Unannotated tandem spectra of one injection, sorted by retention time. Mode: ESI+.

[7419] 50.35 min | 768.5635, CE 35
590.3864 100; 572.7489 39; 750.5655 26; 337.4163 25; 589.2697 22; 683.5453 19; 491.4742 16; 734.5181 15; 421.4090 14; 443.3943 14; 519.2697 13; 594.2123 12; 657.0593 12; 687.0884 10

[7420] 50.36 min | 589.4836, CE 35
571.3876 100; 497.4228 27; 491.3779 13; 515.4093 12; 477.4055 11; 479.3999 8; 505.4312 7; 553.4765 5; 463.3458 5; 417.4049 4; 519.4097 4; 533.5239 4; 473.4420 3; 335.2915 3

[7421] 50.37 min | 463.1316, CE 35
445.0341 100; 193.1659 75; 194.0135 57; 207.0980 45; 208.1401 39; 195.0926 35; 209.1716 22; 371.3357 17; 443.9922 15; 427.2253 14; 297.0146 13; 445.7541 13; 239.1383 10; 389.2072 9

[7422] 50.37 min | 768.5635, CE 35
591.6534 100; 590.5358 55; 627.1506 48; 753.1279 45; 573.6418 40; 491.7177 35; 734.7176 33; 493.4684 31; 339.1536 26; 687.3138 26; 338.3821 26; 309.3673 25; 752.3083 20; 549.6545 19

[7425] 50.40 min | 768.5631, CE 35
590.5497 100; 589.2884 16; 572.4818 14; 751.2708 9; 734.5997 9; 752.1893 8; 337.2475 6; 309.1861 5; 668.6818 5; 728.2131 5; 560.7270 5; 717.0725 5; 383.4349 5; 513.2822 5

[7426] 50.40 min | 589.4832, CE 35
571.4675 100; 497.4999 29; 491.4427 15; 515.4127 14; 477.5148 12; 505.3412 6; 479.5080 6; 553.3759 5; 533.4501 4; 335.1554 4; 311.3231 4; 473.3875 4; 339.2469 3; 463.4008 3

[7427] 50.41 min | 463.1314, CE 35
445.1885 100; 193.1580 42; 194.0818 32; 208.2357 30; 195.0702 27; 371.2011 26; 207.0903 25; 209.1032 23; 422.1356 16; 444.1624 14; 211.0741 13; 226.0062 11; 419.4012 10; 356.8293 9

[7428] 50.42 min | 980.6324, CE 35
639.6617 100; 911.4270 47; 935.9510 41; 625.5200 36; 962.7651 35; 642.1394 32; 766.8721 31; 660.6939 27; 824.6011 25; 944.7838 24; 898.7176 22; 724.3598 22; 552.0630 21; 591.6762 21

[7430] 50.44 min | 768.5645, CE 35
589.4068 100; 571.4429 23; 337.2981 8; 733.4651 4; 309.2521 4

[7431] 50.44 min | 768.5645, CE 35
590.5904 100; 589.4732 61; 572.5151 48; 571.6898 20; 338.3661 20; 695.2962 18; 733.7696 16; 657.4918 16; 339.3057 12; 569.6654 12; 687.8802 12; 583.3163 12; 731.0183 11; 446.3776 9

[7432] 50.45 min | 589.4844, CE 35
571.4146 100; 497.4135 26; 515.3976 18; 477.4203 14; 491.4049 13; 479.4793 8; 505.4837 5; 553.4803 5; 337.3273 5; 335.2565 4; 261.2454 4; 533.4401 4; 487.4772 3; 519.4138 3

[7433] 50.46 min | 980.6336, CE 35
942.0127 100; 962.6472 81; 741.8154 65; 639.5453 65; 963.2908 61; 453.5404 60; 772.2596 54; 961.1851 54; 658.4675 52; 636.4534 49; 929.9616 47; 605.6513 45; 795.4918 45; 961.8051 42

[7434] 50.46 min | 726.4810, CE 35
708.6144 100; 707.5381 71; 664.5450 48; 439.1318 45; 709.6080 35; 597.6425 28; 639.1404 28; 665.2971 25; 469.4401 24; 677.2438 23; 690.0410 22; 673.1927 21; 641.4372 21; 694.9276 19

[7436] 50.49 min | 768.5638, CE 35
589.4003 100; 571.4016 26; 337.3023 8; 733.2293 4; 309.3112 4

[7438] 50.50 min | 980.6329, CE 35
361.4250 100; 529.4472 78; 948.3562 77; 962.6928 73; 797.4374 72; 621.9146 65; 623.4037 63; 729.5883 60; 683.0621 57; 494.0399 45; 475.3827 44; 654.5289 43; 898.8663 38; 685.6276 34

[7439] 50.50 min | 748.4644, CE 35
663.4047 100; 729.6913 94; 548.2199 39; 701.1162 27; 551.4680 27; 664.4085 22; 491.3591 22; 688.3302 21; 429.4806 20; 503.3367 19; 601.4578 19; 712.9045 18; 381.3807 18; 635.4470 17

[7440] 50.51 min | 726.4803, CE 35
695.2842 100; 708.8846 62; 690.3280 56; 614.4942 38; 709.7261 37; 707.3418 36; 710.3558 29; 663.3094 29; 698.0676 28; 641.7448 26; 639.0162 25; 673.8972 23; 577.5234 22; 677.4960 21

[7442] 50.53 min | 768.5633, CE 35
589.4046 100; 571.4048 25; 337.2978 8; 733.2430 5; 309.3431 3

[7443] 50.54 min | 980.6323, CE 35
639.5746 100; 669.5323 61; 576.1661 44; 547.5702 41; 822.3521 41; 686.7708 39; 931.7621 38; 621.4014 34; 962.1382 30; 864.9487 30; 651.1080 28; 497.1973 28; 691.4590 27; 959.4703 26

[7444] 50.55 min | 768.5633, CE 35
590.5151 100; 589.7088 50; 572.4719 39; 751.1214 26; 657.6303 25; 716.4058 13; 499.4478 12; 701.9987 11; 632.1705 9; 417.1688 9; 668.0848 9; 566.3077 8; 502.2923 8; 723.1826 6

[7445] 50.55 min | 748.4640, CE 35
547.8632 100; 730.1046 95; 663.2736 86; 729.3082 83; 664.3220 78; 497.4919 46; 731.1606 44; 548.5461 43; 491.7898 22; 453.5375 21; 551.5305 19; 569.4692 18; 635.9163 17; 615.3771 17

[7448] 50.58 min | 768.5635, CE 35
589.3907 100; 571.4315 22; 337.2994 7; 733.4148 5; 335.3003 3; 309.3290 3

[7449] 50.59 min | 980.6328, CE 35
621.2391 100; 683.2990 79; 801.4222 79; 739.5148 71; 640.0057 64; 816.6162 63; 836.7582 47; 593.2612 43; 952.2822 39; 735.7534 34; 601.6436 30; 639.2345 26; 866.1381 25; 387.4407 25

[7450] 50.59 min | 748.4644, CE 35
663.1906 100; 729.5844 71; 548.3813 64; 491.1069 44; 730.6627 32; 664.1276 29; 517.3208 23; 547.1108 22; 545.5012 18; 685.3265 15; 650.6874 14; 497.7010 14; 307.0603 13; 717.1146 11

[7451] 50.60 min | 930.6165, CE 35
589.5940 100; 571.5379 43; 912.6587 12; 337.3660 10; 900.7787 7; 595.5426 6; 741.2612 5; 737.3458 5; 587.4601 5; 308.9884 4; 807.6506 4; 575.7179 4; 630.8246 4; 846.4416 4

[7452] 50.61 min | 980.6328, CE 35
640.1186 100; 963.5854 74; 685.5797 55; 688.1245 38; 639.2423 34; 783.0225 27; 671.9960 25; 281.1426 24; 918.6729 24; 556.9336 24; 653.6780 22; 648.6504 21; 654.6846 20; 486.5131 19

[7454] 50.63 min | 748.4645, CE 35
568.9999 100; 730.3873 66; 663.3358 47; 731.0755 28; 568.2001 23; 551.5189 19; 664.3746 18; 729.4839 13; 712.6588 12; 713.3894 10; 547.2740 8; 550.8960 5; 265.2488 5; 728.5405 4

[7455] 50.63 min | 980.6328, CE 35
913.7971 100; 804.8508 96; 639.5054 88; 555.7145 85; 663.2018 83; 937.8113 66; 962.6956 64; 881.3986 64; 497.7437 59; 336.9432 56; 723.6122 52; 673.9720 50; 904.6271 48; 531.6512 48

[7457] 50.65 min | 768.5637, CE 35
589.4133 100; 571.4105 35; 733.3126 12; 621.8034 9; 679.5150 9; 335.4039 8; 337.2111 7; 750.5277 7; 590.0295 7; 495.4210 6; 417.1591 5; 473.9755 5; 337.8361 5; 588.3337 5

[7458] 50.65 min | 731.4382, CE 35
521.2487 100; 713.0311 52; 601.4409 25; 573.5125 17; 531.0975 16; 351.2791 14; 694.4174 14; 681.3508 12; 569.4232 12; 563.3639 10; 451.3347 9; 487.0969 9; 677.3148 9; 688.4139 9

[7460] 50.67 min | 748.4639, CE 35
568.9984 100; 730.6837 88; 663.2277 42; 568.3912 29; 713.0931 23; 551.3135 22; 729.9124 22; 664.3409 20; 547.2152 14; 265.1393 7; 729.0422 6; 548.1912 4; 459.3383 3; 569.7376 3

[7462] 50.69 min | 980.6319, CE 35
961.2424 100; 555.3819 57; 723.7477 42; 783.4952 30; 676.3820 28; 411.2076 25; 659.4225 22; 639.5121 21; 961.8724 21; 908.6698 19; 728.3738 18; 879.7175 17; 325.2835 16; 463.4210 15

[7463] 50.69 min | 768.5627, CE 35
589.5901 100; 571.4590 23; 733.1168 19; 337.3519 16; 588.9648 14; 715.3235 10; 733.7828 7; 656.8852 7; 309.2968 6; 582.7300 5; 544.9061 4; 750.7908 4; 588.3593 4; 694.0566 4

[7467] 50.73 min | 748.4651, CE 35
663.3135 100; 729.7044 36; 548.1821 28; 730.8005 25; 547.0842 18; 491.3041 16; 712.0236 13; 495.2185 12; 601.4904 11; 498.1534 10; 497.2598 10; 635.7845 9; 699.0571 9; 664.3445 7

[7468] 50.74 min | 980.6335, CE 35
697.5407 100; 760.2283 92; 639.1124 84; 547.5524 78; 691.3274 73; 912.5925 73; 961.6237 70; 920.5688 69; 894.9634 61; 822.2070 58; 962.4708 55; 621.4894 50; 538.9419 50; 784.7226 47

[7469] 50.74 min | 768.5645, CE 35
589.4179 100; 571.3696 29; 750.1270 23; 656.6042 11; 581.3783 9; 335.1463 8; 311.2882 7; 698.3033 6; 497.3353 5; 337.1677 5; 449.7015 5; 407.4877 5; 719.7774 4; 507.3940 4

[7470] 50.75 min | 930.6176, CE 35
589.6230 100; 913.3973 62; 571.6368 56; 590.4727 46; 309.3604 38; 914.1282 34; 733.5645 33; 912.0264 32; 887.8472 17; 337.9266 15; 492.3549 14; 768.7157 13; 708.2756 13; 828.2030 10

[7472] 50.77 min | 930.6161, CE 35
589.4411 100; 571.4897 27; 588.8140 8; 733.1973 7; 337.2421 6; 309.3101 3

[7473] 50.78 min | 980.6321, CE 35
639.4132 100; 961.2125 91; 943.7231 72; 783.5335 69; 751.4910 60; 817.8008 56; 547.3069 56; 447.5065 54; 449.3931 52; 563.4531 46; 444.0218 43; 341.0627 41; 920.4442 38; 683.8101 35

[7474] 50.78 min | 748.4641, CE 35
663.3901 100; 729.5958 83; 491.4238 66; 730.5942 42; 548.2431 30; 497.0418 28; 547.3405 27; 498.2262 19; 664.5206 16; 712.9376 14; 655.5079 14; 617.6612 14; 349.1425 14; 713.6021 12

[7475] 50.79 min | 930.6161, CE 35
589.3809 100; 571.3737 56; 913.1567 35; 590.5342 35; 729.2001 18; 496.7390 12; 913.9183 12; 581.5973 11; 911.7064 11; 803.9533 10; 705.4163 10; 895.4996 10; 572.3877 9; 505.3361 9

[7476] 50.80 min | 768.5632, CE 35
589.3458 100; 571.5267 18; 750.5057 9; 733.3261 8; 715.6418 7; 311.3234 6; 732.2387 5; 463.2104 5; 719.1194 5; 606.5652 4; 335.4122 4; 337.4180 4; 751.4772 3; 683.3613 3

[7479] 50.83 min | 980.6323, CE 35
936.5241 100; 944.6562 95; 335.1895 82; 701.5027 67; 962.6202 62; 627.2900 60; 961.7587 58; 551.2961 58; 621.6576 49; 360.7574 45; 785.9789 43; 347.3191 37; 729.8699 26; 650.5776 26

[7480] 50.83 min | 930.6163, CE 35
589.4010 100; 590.4145 94; 571.2760 36; 733.0001 33; 734.4564 29; 895.5465 27; 758.4516 26; 863.5341 25; 875.4816 22; 633.1704 21; 523.2851 18; 393.1754 17; 667.3922 17; 871.5651 17

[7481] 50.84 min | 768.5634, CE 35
589.5462 100; 571.3399 20; 708.4799 7; 751.0588 7; 311.3005 6; 749.5416 5; 653.1351 5; 605.9587 3; 656.6329 3; 606.8730 2; 719.3438 2; 579.5825 2; 523.3708 2; 545.4410 2

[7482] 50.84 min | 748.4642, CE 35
491.2836 100; 663.4039 88; 497.4594 66; 730.5336 27; 547.1098 27; 547.9141 24; 664.2262 23; 549.3569 15; 729.6078 13; 715.3598 13; 420.6992 12; 467.0114 11; 383.2764 11; 660.5941 10

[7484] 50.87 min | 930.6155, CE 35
589.4109 100; 571.5146 25; 337.3022 6; 733.4153 6; 309.3238 3

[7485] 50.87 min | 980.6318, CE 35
525.3969 100; 639.5364 75; 909.7534 62; 335.2539 54; 493.4387 54; 944.4333 46; 641.3536 38; 921.7657 31; 961.8752 30; 429.1210 30; 936.0164 30; 675.2583 29; 895.9241 28; 924.6863 28

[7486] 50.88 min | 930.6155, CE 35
589.4594 100; 571.3491 36; 913.6121 19; 732.5576 11; 621.2469 9; 703.8112 9; 405.1830 8; 590.6797 7; 690.5347 7; 547.2391 6; 579.3052 6; 880.9639 6; 660.0928 6; 792.5892 6

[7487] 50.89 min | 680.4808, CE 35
662.5728 100; 649.1686 100; 663.4835 51; 538.6122 21; 483.2959 16; 409.1935 14; 270.0887 14; 634.8668 13; 613.6713 13; 341.3854 10; 330.3983 10; 497.4850 9; 368.3892 8; 477.3973 8

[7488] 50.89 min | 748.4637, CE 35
491.3477 100; 663.2706 75; 497.5399 42; 664.4041 25; 492.2390 24; 729.5667 19; 548.1129 12; 547.0742 11; 543.3422 9; 498.4031 9; 688.2552 8; 698.3834 8; 549.4027 6; 467.8848 6

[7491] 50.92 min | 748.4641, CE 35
491.3711 100; 663.2545 85; 497.3622 43; 664.3013 29; 548.3068 25; 498.2656 25; 547.3976 22; 492.3669 22; 729.3619 21; 664.9083 9; 585.4355 7; 695.3610 6; 537.1800 6; 549.0843 5

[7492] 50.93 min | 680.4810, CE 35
663.2256 100; 649.3519 37; 662.1603 28; 631.4405 16; 606.3371 15; 644.8138 12; 367.1700 11; 479.4135 11; 550.4745 8; 291.1319 7; 396.3615 7; 593.1907 7; 613.6431 6; 647.7240 6

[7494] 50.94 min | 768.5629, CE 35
589.3642 100; 750.3980 18; 571.4424 16; 467.0388 12; 495.4617 11; 311.2299 11; 625.4413 8; 335.2906 8; 751.1830 7; 337.2628 7; 579.4647 7; 441.6826 6; 449.2911 6; 732.5192 5

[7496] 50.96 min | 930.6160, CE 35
589.3894 100; 571.5262 22; 337.3090 6; 733.5020 5; 309.3110 3; 893.6135 3; 570.8808 2

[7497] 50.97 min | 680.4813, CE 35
663.4231 100; 649.3239 61; 662.5385 27; 661.4434 16; 241.0893 12; 381.2588 11; 339.3844 11; 508.4343 10; 538.6509 10; 423.0272 9; 285.2055 9; 313.2693 9; 547.1419 9; 645.1649 9

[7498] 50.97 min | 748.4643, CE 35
491.3024 100; 663.3043 67; 497.3231 27; 729.9850 23; 664.2714 22; 492.3801 22; 548.0214 19; 730.7571 10; 547.2182 10; 729.3710 5; 575.1208 5; 619.7148 5; 706.8162 4; 419.0390 4

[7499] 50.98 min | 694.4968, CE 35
663.2573 100; 607.3842 5

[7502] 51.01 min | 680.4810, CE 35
663.2401 100

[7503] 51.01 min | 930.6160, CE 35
912.5363 100; 589.6807 80; 571.3557 33; 337.1971 24; 547.3850 20; 589.0248 20; 733.1630 19; 673.6273 17; 605.7291 17; 600.7527 16; 360.0542 16; 630.7169 16; 429.0161 15; 424.2569 14

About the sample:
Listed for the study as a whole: Physcomitrium patens, blank sample
MS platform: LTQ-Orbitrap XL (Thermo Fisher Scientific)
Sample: organism: Physcomitrium patens; strain: Gransden; treatment: 18O treatment; tissue: gametophore
Study: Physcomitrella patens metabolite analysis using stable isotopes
